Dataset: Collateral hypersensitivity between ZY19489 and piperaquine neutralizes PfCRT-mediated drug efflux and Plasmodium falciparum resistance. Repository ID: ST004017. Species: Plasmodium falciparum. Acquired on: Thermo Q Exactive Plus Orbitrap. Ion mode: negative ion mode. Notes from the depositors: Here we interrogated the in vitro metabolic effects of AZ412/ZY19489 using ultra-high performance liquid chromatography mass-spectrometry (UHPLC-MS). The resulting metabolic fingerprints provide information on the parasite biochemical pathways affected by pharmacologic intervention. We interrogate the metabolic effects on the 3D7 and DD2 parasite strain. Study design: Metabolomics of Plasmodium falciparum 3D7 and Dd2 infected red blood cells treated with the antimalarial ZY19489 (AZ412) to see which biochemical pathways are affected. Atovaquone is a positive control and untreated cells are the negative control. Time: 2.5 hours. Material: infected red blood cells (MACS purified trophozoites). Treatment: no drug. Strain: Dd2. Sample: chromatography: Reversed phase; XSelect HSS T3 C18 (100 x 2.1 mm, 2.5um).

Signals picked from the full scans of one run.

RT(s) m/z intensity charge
950 505.988 6.0e7 1
952 480.983 3.1e6 1
956 489.995 1.2e6 1
960 286.239 1.1e6 1
964 301.250 9.7e5 1
972 297.135 2.2e6 1
972 357.156 1.9e6 1
996 319.213 7.3e5 1
1001 286.239 9.9e5 1
1004 406.282 8.6e5 1
1024 318.154 7.3e5 1
1037 300.255 8.2e6 -
1037 286.239 1.6e6 1
1038 406.280 1.4e6 1
1038 405.283 7.2e5 -
1039 301.257 1.7e6 1
1045 288.182 5.4e6 1
1048 270.244 3.0e6 1
1051 284.187 7.7e5 1
1054 272.187 1.7e6 1
1060 399.324 1.3e6 1
1065 353.050 8.4e6 1
1065 353.281 9.9e5 1
1069 274.203 9.7e5 1
1070 270.244 3.0e6 1
1073 275.027 6.2e6 1
1074 254.140 9.4e6 1
1076 469.292 2.8e6 1
1076 284.187 8.5e5 1
1076 453.298 2.4e7 1
1076 332.170 7.3e6 1
1076 300.255 5.0e6 1
1076 331.174 3.5e6 1
1076 475.279 1.9e6 1
1076 308.148 9.1e5 1
1076 360.162 8.6e5 1
1076 525.355 8.6e5 1
1076 436.319 8.0e5 1
1076 455.313 7.1e5 1
1078 457.329 7.3e5 1
